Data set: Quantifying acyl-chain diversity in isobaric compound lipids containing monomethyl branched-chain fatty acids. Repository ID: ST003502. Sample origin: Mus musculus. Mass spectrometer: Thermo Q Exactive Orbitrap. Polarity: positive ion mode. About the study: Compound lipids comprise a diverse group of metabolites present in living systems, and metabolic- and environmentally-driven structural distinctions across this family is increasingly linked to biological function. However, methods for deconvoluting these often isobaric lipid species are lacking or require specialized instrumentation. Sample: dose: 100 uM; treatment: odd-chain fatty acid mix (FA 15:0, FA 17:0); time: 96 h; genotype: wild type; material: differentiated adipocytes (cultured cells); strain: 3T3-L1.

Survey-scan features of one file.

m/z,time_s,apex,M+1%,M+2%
661.9611,161,1.2e6,121,-
617.7656,161,1.2e6,-,-
1069.7348,161,1.2e6,94,-
602.6703,161,1.2e6,-,-
961.1616,161,1.2e6,-,-
563.7275,161,1.2e6,-,-
598.9178,161,1.1e6,-,-
859.0923,161,1.1e6,-,-
837.0775,161,1.1e6,95,-
583.9101,161,1.1e6,102,-
735.0087,161,1.1e6,-,-
910.1276,161,1.1e6,121,-
865.2621,161,1.0e6,-,-
664.4614,161,1.0e6,-,-
870.5974,161,1.0e6,-,-
620.4339,161,9.8e5,-,-
588.9147,161,9.1e5,-,-
884.6103,161,8.1e5,-,-
602.4254,162,3.9e6,57,-
670.4680,162,3.9e6,111,-
685.1442,162,3.7e6,122,-
709.1617,162,3.6e6,117,-
636.4450,162,3.5e6,104,-
723.8374,162,3.3e6,134,-
621.7693,162,3.1e6,108,-
738.5128,162,3.0e6,129,-
923.6378,162,2.9e6,77,-
772.5357,162,2.7e6,112,-
787.2118,162,2.6e6,116,-
757.8601,162,2.6e6,136,-
872.6034,162,2.5e6,76,-
697.4885,162,2.4e6,67,-
806.8923,162,2.4e6,97,-
595.4199,162,2.2e6,50,-
770.5351,162,2.2e6,78,-
573.0716,162,2.1e6,-,-
587.7470,162,2.1e6,106,-
843.5838,162,2.0e6,78,-
945.6549,162,2.0e6,91,-
996.6890,162,1.9e6,77,-
791.8827,162,1.9e6,149,-
777.2072,162,1.8e6,-,-
822.0713,162,1.8e6,98,-
974.6732,162,1.8e6,121,-
1026.2076,162,1.7e6,90,-
568.4003,162,1.7e6,80,-
720.0027,162,1.7e6,-,-
821.2336,162,1.6e6,-,-
826.2401,162,1.5e6,105,-
609.6775,162,1.5e6,-,-
646.9554,162,1.4e6,-,-
845.5875,162,1.4e6,125,-
1018.7019,162,1.4e6,98,-
515.3651,162,1.3e6,-,-
793.0506,162,1.3e6,120,-
569.4000,162,1.3e6,-,-
840.5811,162,1.2e6,128,-
595.1670,162,1.2e6,-,-
594.9164,162,1.2e6,-,-
584.1608,162,1.0e6,-,-
657.2076,162,1.0e6,-,-
1047.7227,162,1.0e6,155,-
1084.7457,162,1.0e6,-,-
1062.7315,162,9.7e5,-,-
1076.7408,162,9.4e5,133,-
879.9376,162,9.1e5,133,-
983.1779,162,8.6e5,-,-
573.9088,162,8.2e5,-,-
573.4061,163,3.9e6,28,-
806.5624,163,3.7e6,68,-
879.6112,163,3.2e6,75,-
592.4187,163,3.0e6,77,-
607.0942,163,2.7e6,105,-
762.8665,163,2.7e6,93,-
624.4400,163,2.7e6,49,-
743.1846,163,2.7e6,121,-
558.3977,163,2.7e6,62,-
726.5091,163,2.6e6,81,-
799.5563,163,2.5e6,83,-
901.6245,163,2.5e6,90,-
728.5092,163,2.5e6,126,-
930.6454,163,2.3e6,97,-
778.0450,163,2.2e6,111,-
749.0242,163,2.0e6,111,-
952.6588,163,2.0e6,100,-
981.6791,163,1.9e6,98,-
1003.6925,163,1.7e6,96,-
796.8885,163,1.7e6,150,-
675.9760,163,1.7e6,91,-
573.7406,163,1.4e6,-,-
811.2293,163,1.4e6,132,-
551.3940,163,1.3e6,-,-
1054.7274,163,1.3e6,88,-
562.1478,163,1.2e6,-,-
830.9111,163,1.1e6,172,-
472.3472,163,1.1e6,-,-
576.6578,163,1.1e6,-,-
626.4411,163,3.7e6,112,-
694.4858,163,3.4e6,133,-
828.5773,163,2.8e6,80,-
747.8567,163,2.2e6,101,-
1010.7003,163,1.6e6,89,-
1032.7130,163,1.3e6,112,-
767.2043,163,1.1e6,165,-
524.3734,163,1.0e6,-,-
816.2365,163,1.0e6,-,-
602.9307,163,6.9e5,-,-
645.7885,164,4.0e6,90,-
631.1132,164,3.7e6,145,-
665.1358,164,3.6e6,108,-
784.5512,164,3.5e6,88,-
713.8338,164,3.4e6,101,-
611.7659,164,3.4e6,83,-
857.5981,164,3.2e6,92,-
699.1584,164,3.1e6,88,-
755.5302,164,3.0e6,89,-
886.6193,164,2.9e6,94,-
413.2653,164,2.7e6,34,-
908.6316,164,2.7e6,78,-
682.4831,164,2.7e6,80,-
734.0190,164,2.5e6,70,-
937.6531,164,2.4e6,96,-
653.4622,164,2.2e6,54,-
959.6657,164,2.1e6,101,-
577.7433,164,2.0e6,94,-
733.1812,164,1.9e6,-,-
704.9981,164,1.9e6,-,-
563.0681,164,1.9e6,86,-
226.1798,164,1.6e6,-,-
543.7211,164,1.6e6,86,-
988.6874,164,1.4e6,115,-
752.5282,164,1.4e6,112,-
781.8788,164,1.3e6,132,-
413.2111,164,1.2e6,-,-
801.5609,164,1.2e6,-,-
1039.7213,164,1.1e6,115,-
1062.2366,164,1.1e6,-,-
786.5518,164,1.1e6,88,-
1083.7471,164,9.5e5,-,-
509.6980,164,7.7e5,-,-
370.2791,164,7.2e5,-,-
266.1722,164,6.1e5,-,-
650.4601,165,3.2e6,88,-
864.6054,165,2.8e6,78,-
597.0907,165,2.7e6,99,-
684.4830,165,2.6e6,128,-
582.4156,165,2.1e6,98,-
718.8403,165,2.1e6,-,-
367.2683,165,2.1e6,-,-
660.9723,165,1.6e6,-,-
966.6741,165,1.6e6,98,-
548.3928,165,1.5e6,88,-
580.4155,165,1.4e6,-,-
737.8527,165,1.3e6,117,-
631.9511,165,1.1e6,-,-
529.0454,165,9.5e5,-,-
772.2102,165,9.0e5,-,-
1068.7429,165,7.5e5,108,-
1047.2313,165,7.3e5,-,-
813.5722,166,2.9e6,94,-
711.5043,166,2.7e6,88,-
842.5930,166,2.7e6,85,-
915.6405,166,2.2e6,92,-
529.3807,166,1.6e6,-,-
703.8309,166,1.6e6,135,-
995.6947,166,1.2e6,82,-
1017.7078,166,1.0e6,111,-
558.9045,166,7.0e5,-,-
389.2502,166,5.5e5,-,-
244.1903,166,5.1e5,-,-
444.3163,166,5.0e5,-,-
791.5588,167,3.7e6,63,-
616.4397,167,3.2e6,90,-
669.8078,167,2.3e6,100,-
893.6269,167,2.2e6,113,-
635.7851,167,2.2e6,118,-
601.7626,167,2.2e6,85,-
567.7398,167,1.9e6,72,-
609.4364,167,1.9e6,62,-
655.1326,167,1.7e6,130,-
689.1550,167,1.7e6,-,-
944.6608,167,1.5e6,100,-
391.2292,167,1.1e6,-,-
406.3519,167,1.1e6,-,-
973.6822,167,1.1e6,112,-
500.3612,167,6.7e5,-,-
382.2792,167,6.1e5,-,-
514.7046,167,6.1e5,-,-
271.1508,167,5.2e5,-,-
727.8492,167,4.7e5,122,-
718.5102,168,3.9e6,60,-
740.5253,168,3.3e6,89,-
769.5463,168,3.0e6,85,-
820.5797,168,2.9e6,91,-
871.6141,168,2.4e6,106,-
384.2948,168,2.3e6,21,-
638.4573,168,2.2e6,59,-
362.3257,168,1.9e6,-,-
621.1098,168,1.9e6,122,-
587.0874,168,1.9e6,160,-
606.4348,168,1.7e6,104,-
922.6480,168,1.7e6,85,-
900.6353,168,1.7e6,101,-
674.8141,168,1.5e6,-,-
553.0650,168,1.4e6,88,-
723.1778,168,1.3e6,94,-
309.2264,168,1.2e6,-,-
659.8043,168,1.1e6,95,-
757.5348,168,1.1e6,-,-
951.6689,168,1.1e6,89,-
428.3212,168,1.0e6,-,-
301.0746,168,1.0e6,-,-
534.0518,168,1.0e6,-,-
708.5022,168,8.8e5,169,-
207.0986,168,8.7e5,-,-
587.9254,168,7.9e5,99,-
519.0423,168,7.4e5,122,-
536.3896,168,7.4e5,63,-
299.1820,168,7.1e5,-,-
742.5258,168,6.7e5,100,-
1024.7156,168,6.1e5,119,-
285.1663,168,5.7e5,-,-
776.8817,168,5.6e5,-,-
1002.7034,168,5.2e5,142,-
398.2742,168,5.1e5,-,-
440.3210,168,5.1e5,-,-
386.2742,168,5.0e5,-,-
284.2061,168,4.1e5,-,-
747.5331,169,2.9e6,73,-
798.5671,169,2.7e6,95,-
667.4782,169,2.5e6,69,-
329.1925,169,2.4e6,-,-
849.6009,169,2.1e6,80,-
640.4576,169,1.9e6,82,-
387.2343,169,1.8e6,-,-
572.4160,169,1.6e6,101,-
827.5885,169,1.4e6,108,-
425.3101,169,1.2e6,-,-
387.1795,169,1.2e6,-,-
625.7820,169,1.1e6,115,-
253.1402,169,1.1e6,-,-
616.9463,169,1.0e6,-,-
538.3898,169,9.0e5,95,-
693.8271,169,8.7e5,114,-
486.3628,169,8.6e5,-,-
929.6564,169,8.5e5,107,-
405.2449,169,8.2e5,-,-
447.2919,169,6.7e5,-,-
427.2270,169,4.6e5,-,-
591.7596,170,1.0e6,89,-
412.2899,170,6.8e5,-,-
713.5098,170,4.5e5,-,-
325.2480,170,3.8e5,-,-
645.4649,170,2.5e6,-,-
776.5535,170,2.1e6,77,-
419.2605,170,1.3e6,-,-
878.6218,170,1.2e6,91,-
565.4108,170,9.7e5,-,-
530.3890,170,8.8e5,-,-
281.0992,170,7.9e5,-,-
645.1290,170,6.8e5,-,-
325.2206,170,4.8e5,-,-
698.8337,170,3.7e5,-,-
373.2188,171,3.1e6,15,-
293.1083,171,1.5e6,-,-
543.3969,171,1.3e6,36,-
557.7370,171,9.1e5,-,-
907.6430,171,7.4e5,104,-
304.2993,171,5.7e5,-,-
959.1790,171,5.6e5,-,-
679.1516,171,5.4e5,119,-
284.1541,171,4.9e5,-,-
433.2760,171,4.7e5,-,-
696.4992,172,2.3e6,89,-
674.4819,172,2.2e6,68,-
725.5201,172,2.2e6,79,-
318.2997,172,1.9e6,-,-
754.5411,172,1.8e6,79,-
805.5749,172,1.5e6,93,-
594.4315,172,1.2e6,55,-
856.6093,172,1.0e6,100,-
297.1664,172,8.3e5,-,-
577.0841,172,7.9e5,84,-
611.1063,172,7.8e5,96,-
596.4313,172,6.4e5,103,-
492.3633,172,4.2e5,-,-
936.6637,172,4.2e5,-,-
664.4769,172,4.0e5,97,-
498.3630,172,3.4e5,-,-
623.4521,173,1.4e6,78,-
645.9672,173,1.3e6,64,-
732.5231,173,1.1e6,105,-
834.5956,173,9.2e5,79,-
483.3521,173,8.1e5,-,-
562.4089,173,6.3e5,87,-
885.6312,173,5.7e5,117,-
543.0617,173,5.3e5,-,-
630.7884,173,5.3e5,-,-
357.2238,173,5.1e5,-,-
259.1242,173,3.9e5,-,-
464.3728,173,3.5e5,-,-
703.5070,174,1.9e6,79,-
652.4733,174,1.7e6,73,-
601.4390,174,1.1e6,54,-
432.2375,174,1.1e6,-,-
783.5623,174,1.0e6,94,-
343.2081,174,1.0e6,-,-
544.4052,174,7.3e5,-,-
572.9206,174,5.9e5,-,-
470.3320,174,5.2e5,-,-
323.2421,174,4.8e5,-,-
401.2499,174,4.0e5,-,-
426.3048,174,3.4e5,-,-
704.5135,175,9.4e5,-,-
460.2685,175,5.6e5,-,-
340.2687,175,5.4e5,-,-
319.3030,175,4.2e5,-,-
450.3572,175,4.0e5,-,-
863.6170,175,3.9e5,-,-
437.3450,176,9.6e5,-,-
550.4051,176,6.9e5,-,-
354.2843,176,6.2e5,-,-
812.5837,176,6.0e5,92,-
559.4240,176,1.4e6,-,-
274.2736,176,1.2e6,-,-
681.4942,176,1.2e6,89,-
630.4591,176,9.5e5,75,-
581.7559,176,3.4e5,87,-
617.4667,177,8.5e5,25,-
761.5489,177,8.0e5,73,-
228.1955,177,5.9e5,-,-
521.3839,177,5.1e5,-,-
412.3263,177,5.0e5,-,-
352.1818,177,4.7e5,-,-
499.3708,177,4.2e5,-,-
687.3889,177,4.2e5,-,-
477.3793,177,4.1e5,-,-
337.2579,177,3.4e5,-,-
710.5157,178,8.6e5,77,-
398.3105,178,8.0e5,-,-
436.3416,180,3.2e6,-,-
616.4632,180,2.2e6,-,-
674.5073,180,1.5e6,39,9
654.4207,180,7.4e5,37,-
659.4811,180,7.2e5,80,-
456.3522,180,6.7e5,22,-
602.4479,180,5.7e5,-,-
557.4130,180,4.3e5,-,-
415.2108,180,4.2e5,-,-
528.3908,180,4.2e5,61,-
550.9072,180,3.9e5,-,-
579.4261,181,6.7e5,62,-
608.4473,181,5.3e5,67,-
296.2579,181,5.1e5,-,-
790.5904,181,5.1e5,41,-
739.5376,181,4.5e5,87,-
378.3208,181,4.4e5,-,-
688.5019,181,4.1e5,80,-
791.0721,181,3.5e5,-,-
288.2891,182,1.7e6,20,-
442.3161,182,4.5e5,-,-
514.3950,182,3.7e5,-,-
339.1537,182,3.6e5,-,-
637.4685,184,3.6e5,77,-
334.2945,185,4.9e5,25,-
432.2506,185,4.2e5,-,-
338.2662,187,5.3e5,-,-
361.3420,187,4.7e5,21,-
290.2684,187,3.8e5,-,-
230.2476,188,4.8e5,-,-
298.2736,189,5.4e5,20,-
624.4107,190,4.6e5,-,-
316.2842,190,4.1e5,20,-
452.3214,191,4.3e5,25,-
732.5519,191,2.1e6,41,-
760.5844,191,1.2e6,-,-
360.3105,193,3.8e5,-,-
279.0932,194,2.0e6,18,-
760.5851,194,6.8e5,-,-
500.3790,194,3.7e5,-,-
332.3308,197,1.1e6,24,-
732.5541,199,8.9e5,45,26
760.5846,199,5.9e5,45,-
758.5691,199,3.8e5,44,-
388.2117,204,3.8e5,-,-
732.5542,212,3.5e5,-,-
399.2502,225,1.1e6,-,-
354.2762,229,1.0e6,19,-
312.2294,229,6.4e5,-,-
368.2919,230,8.2e5,20,-
340.2607,230,4.0e5,18,-
211.1091,231,2.5e6,-,-
494.3241,269,3.9e6,-,-
495.3273,270,1.1e6,17,-
330.3363,301,2.2e6,-,-
331.3397,302,4.8e5,-,-
520.3398,302,4.1e5,-,-
298.2739,306,1.1e6,-,-
343.3315,308,1.0e6,22,3
280.2634,308,9.0e5,-,-
